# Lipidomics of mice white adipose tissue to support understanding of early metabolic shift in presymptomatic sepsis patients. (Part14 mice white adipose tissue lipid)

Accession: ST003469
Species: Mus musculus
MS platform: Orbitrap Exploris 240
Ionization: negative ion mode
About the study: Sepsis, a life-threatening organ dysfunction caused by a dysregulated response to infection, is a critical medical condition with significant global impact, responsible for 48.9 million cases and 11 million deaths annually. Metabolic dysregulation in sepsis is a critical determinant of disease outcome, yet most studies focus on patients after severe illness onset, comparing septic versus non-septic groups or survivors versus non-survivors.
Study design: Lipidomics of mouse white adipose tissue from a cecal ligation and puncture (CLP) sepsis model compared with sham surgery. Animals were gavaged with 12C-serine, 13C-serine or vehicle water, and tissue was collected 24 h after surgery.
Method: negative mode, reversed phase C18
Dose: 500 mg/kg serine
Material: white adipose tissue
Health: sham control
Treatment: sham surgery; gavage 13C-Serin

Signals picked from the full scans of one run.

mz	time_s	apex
868.049	224	8.8e5
831.043	224	4.5e5
865.502	224	3.1e5
888.052	224	1.8e5
650.441	224	1.4e5
203.087	225	9.4e5
806.041	225	5.5e5
224.027	225	5.4e5
878.077	225	4.7e5
1437.318	225	4.1e5
225.025	225	3.5e5
896.081	225	2.9e5
775.066	225	2.5e5
841.071	225	2.3e5
754.178	225	2.2e5
886.053	225	2.2e5
774.068	225	2.2e5
835.048	225	2.2e5
773.142	225	2.2e5
763.157	225	2.1e5
867.128	225	2.1e5
507.121	225	2.0e5
201.071	225	2.0e5
816.152	225	1.9e5
774.142	225	1.9e5
227.493	225	1.6e5
854.045	225	1.5e5
765.155	225	1.3e5
846.011	225	9.0e5
746.167	225	7.4e5
844.014	225	6.4e5
1438.314	225	6.2e5
816.070	225	5.0e5
841.172	225	3.2e5
203.074	225	2.9e5
797.165	225	2.5e5
812.103	225	1.7e5
449.061	225	1.6e5
910.094	225	1.6e5
709.170	225	1.5e5
445.084	225	1.4e5
447.064	226	3.9e5
357.014	226	3.5e5
849.123	226	3.0e5
771.147	226	2.3e5
798.166	226	2.3e5
756.482	226	2.2e5
772.147	226	2.2e5
827.101	226	2.1e5
887.054	226	2.1e5
448.064	226	2.1e5
912.093	226	2.0e5
815.153	226	1.4e5
1180.337	227	3.7e5
785.096	227	3.6e5
710.476	227	3.5e5
833.041	227	3.1e5
784.098	227	3.1e5
645.130	227	2.2e5
744.047	227	8.3e5
754.076	227	6.4e5
725.121	227	4.7e5
479.224	227	3.6e5
734.018	227	3.0e5
669.120	227	2.4e5
646.129	227	2.3e5
647.129	227	2.0e5
481.221	227	1.6e5
483.348	228	3.8e5
572.107	228	3.2e5
576.145	228	1.9e5
648.127	228	1.6e5
591.118	229	1.5e5
544.158	229	3.4e5
341.049	229	1.9e5
554.186	229	1.5e5
473.329	229	1.5e5
209.834	231	1.6e5
570.174	232	2.9e5
536.370	232	1.4e5
595.101	233	8.9e5
784.068	233	4.6e5
774.039	233	2.6e5
755.115	233	1.7e5
721.125	233	1.4e5
207.837	233	4.6e5
205.840	233	4.4e5
261.892	234	2.4e5
474.362	235	5.7e5
299.002	235	2.4e5
494.106	235	1.3e5
841.502	235	3.6e5
502.137	236	2.4e5
263.889	236	1.6e5
512.166	236	1.5e5
554.187	237	6.1e5
473.329	237	5.5e5
548.151	237	4.6e5
590.162	237	2.5e5
598.194	237	2.2e5
545.291	237	2.0e5
472.333	237	1.9e5
589.298	237	1.8e5
715.125	237	6.4e5
783.113	237	1.6e5
782.497	238	2.1e5
680.246	239	2.4e5
580.179	239	1.6e5
690.275	239	1.5e5
384.196	240	3.0e5
808.513	240	1.6e5
413.194	240	1.4e5
231.931	241	1.3e5
448.099	241	6.6e5
383.189	241	6.5e5
325.184	241	6.2e5
402.163	241	4.4e5
464.163	241	4.1e5
445.238	241	3.5e5
221.889	241	3.4e5
229.920	241	3.2e5
671.098	241	3.1e5
650.458	241	2.6e5
231.917	241	2.3e5
702.429	241	1.8e5
683.504	241	1.8e5
712.457	241	1.6e5
666.453	241	1.6e5
491.359	241	1.5e5
442.110	241	1.4e5
428.187	241	1.4e5
311.169	242	6.8e5
421.226	242	5.4e5
468.186	242	5.1e5
731.065	242	4.3e5
803.105	242	4.2e5
608.270	242	3.6e5
504.116	242	3.5e5
219.892	242	3.4e5
283.264	242	3.4e5
641.107	242	3.4e5
339.200	242	3.4e5
474.192	242	3.1e5
505.051	242	2.9e5
297.153	242	2.8e5
646.286	242	2.7e5
478.215	242	2.5e5
495.221	242	2.3e5
692.400	242	2.3e5
656.314	242	2.1e5
618.298	242	2.0e5
652.260	242	1.9e5
291.200	242	1.6e5
277.184	242	1.5e5
265.148	242	1.5e5
668.142	242	1.4e5
412.192	243	4.1e5
667.141	243	1.8e5
685.151	243	1.7e5
721.126	244	1.8e5
748.146	244	1.4e5
655.159	245	4.9e5
546.174	246	7.6e5
604.461	246	6.3e5
799.141	246	4.1e5
550.168	246	2.4e5
470.121	246	1.9e5
510.197	246	7.8e5
297.047	246	3.5e5
828.094	246	3.4e5
431.032	246	2.6e5
810.033	246	2.0e5
798.550	246	1.9e5
677.433	246	1.8e5
521.082	246	1.4e5
223.028	247	6.8e5
818.065	247	4.6e5
808.035	247	1.8e5
817.502	248	6.1e5
425.306	248	2.7e5
662.476	248	2.8e5
758.080	249	7.4e5
739.156	249	7.1e5
768.109	249	2.7e5
745.117	249	2.3e5
544.157	249	1.5e5
748.051	250	4.5e5
257.819	250	1.9e5
752.047	250	1.9e5
519.103	250	1.8e5
205.840	251	4.4e5
803.104	251	1.3e5
558.174	254	3.7e5
568.202	254	1.7e5
492.109	254	1.4e5
688.434	254	8.0e5
341.049	254	2.0e5
818.066	255	3.2e5
799.140	255	2.9e5
810.035	255	2.1e5
828.094	255	1.7e5
808.037	255	1.6e5
793.502	256	6.7e5
664.435	256	3.4e5
261.892	256	2.5e5
688.491	258	4.5e5
819.517	258	4.2e5
475.266	259	6.5e5
484.162	259	5.9e5
686.476	259	2.6e5
430.126	259	1.8e5
494.191	259	1.8e5
483.166	259	1.7e5
657.157	259	1.5e5
655.068	259	1.4e5
474.133	260	4.7e5
474.270	260	1.9e5
241.946	260	1.3e5
574.451	260	4.8e5
655.159	260	4.0e5
570.173	260	2.8e5
789.144	260	2.8e5
692.228	260	2.0e5
717.104	260	1.9e5
690.230	260	1.7e5
209.834	260	1.7e5
580.202	260	1.4e5
849.110	261	1.8e5
731.066	261	1.3e5
562.168	262	7.7e5
559.307	262	4.1e5
804.105	262	3.6e5
602.180	262	3.1e5
805.105	262	3.1e5
486.348	262	2.5e5
461.116	262	1.6e5
934.066	262	1.6e5
572.198	262	1.5e5
215.868	263	6.2e5
239.949	263	4.0e5
803.105	263	4.0e5
217.866	263	3.9e5
225.897	263	3.6e5
774.529	263	3.1e5
612.210	263	2.9e5
603.314	263	2.8e5
555.332	263	2.1e5
581.180	263	1.8e5
227.894	263	1.6e5
924.037	264	4.6e5
556.178	264	1.5e5
905.113	264	3.9e5
916.007	264	3.6e5
914.008	264	3.0e5
938.091	264	1.4e5
860.065	265	5.7e5
875.142	265	4.5e5
797.125	265	3.3e5
831.113	265	2.8e5
818.066	265	2.5e5
832.113	265	2.4e5
824.145	265	1.9e5
824.566	265	1.9e5
778.502	265	1.7e5
769.502	266	4.9e5
828.096	266	1.7e5
850.037	266	3.4e5
824.003	266	2.8e5
593.122	266	2.3e5
639.127	266	1.9e5
724.514	266	1.6e5
784.049	267	9.6e5
788.074	267	6.4e5
727.101	267	5.6e5
778.012	267	4.7e5
755.961	267	4.2e5
798.101	267	3.0e5
753.964	267	2.9e5
780.046	267	1.8e5
772.025	267	1.7e5
813.974	267	1.7e5
834.032	267	1.5e5
761.996	267	1.3e5
795.517	268	2.4e5
660.461	268	2.3e5
695.129	268	2.1e5
714.054	268	1.8e5
704.026	268	1.4e5
701.551	268	3.7e5
826.415	268	3.7e5
862.391	268	1.3e5
618.477	269	4.1e5
836.444	269	2.3e5
747.556	269	2.3e5
608.226	269	1.7e5
574.451	270	1.9e5
656.284	270	3.5e5
346.177	270	3.3e5
666.312	270	2.6e5
618.254	270	2.2e5
766.502	271	1.8e5
562.185	272	5.2e5
560.190	272	3.9e5
570.218	272	2.0e5
489.360	272	1.4e5
664.434	272	9.9e5
526.207	272	2.1e5
702.275	273	9.3e5
256.955	273	5.0e5
696.241	273	3.7e5
693.380	273	3.4e5
229.874	273	2.9e5
953.121	273	2.0e5
239.903	273	1.7e5
504.135	273	1.6e5
542.179	273	1.4e5
210.950	273	5.9e5
519.103	273	3.4e5
789.144	273	2.5e5
830.554	273	2.2e5
661.439	274	5.0e5
662.476	274	3.8e5
219.845	275	9.6e5
221.842	275	6.3e5
669.120	275	2.2e5
819.518	275	2.1e5
579.070	275	1.7e5
774.021	275	1.5e5
776.019	275	1.3e5
542.443	275	1.4e5
640.434	277	2.1e5
341.049	277	1.5e5
714.450	277	5.0e5
778.502	277	2.3e5
776.544	277	1.7e5
263.889	277	1.6e5
686.476	278	9.2e5
618.477	278	1.7e5
855.502	279	4.9e5
572.189	279	4.3e5
582.218	279	1.8e5
780.515	279	1.8e5
299.002	280	2.5e5
255.822	280	2.1e5
735.529	281	6.0e5
271.921	282	1.4e5
731.065	283	1.5e5
695.129	283	1.3e5
754.502	283	3.8e5
891.090	284	3.6e5
900.120	284	2.5e5
924.025	284	2.2e5
640.435	284	1.9e5
918.085	284	1.7e5
829.193	285	9.6e5
944.066	285	8.5e5
830.193	285	8.3e5
920.030	285	7.8e5
878.157	285	7.1e5
688.492	285	5.9e5
906.111	285	5.3e5
943.069	285	5.2e5
952.095	285	4.8e5
871.184	285	4.3e5
890.090	285	3.9e5
924.143	285	3.5e5
881.061	285	3.5e5
954.094	285	3.4e5
915.190	285	3.2e5
907.059	285	3.2e5
201.071	285	3.1e5
970.100	285	2.9e5
795.518	285	2.7e5
847.086	285	2.5e5
848.161	285	2.0e5
928.065	285	2.0e5
962.070	285	1.9e5
750.528	285	1.9e5
986.114	285	1.7e5
783.188	285	1.7e5
937.093	285	1.7e5
824.184	285	1.5e5
838.175	285	1.5e5
489.829	285	1.4e5
297.047	285	5.0e5
203.074	285	4.2e5
923.142	285	2.6e5
941.145	285	2.5e5
828.196	285	2.5e5
758.437	285	2.4e5
837.173	285	1.7e5
857.115	286	2.7e5
901.120	286	2.2e5
859.114	286	1.7e5
227.494	286	1.5e5
888.049	287	9.2e5
823.185	287	3.3e5
953.096	287	2.9e5
917.171	287	2.8e5
845.164	287	2.8e5
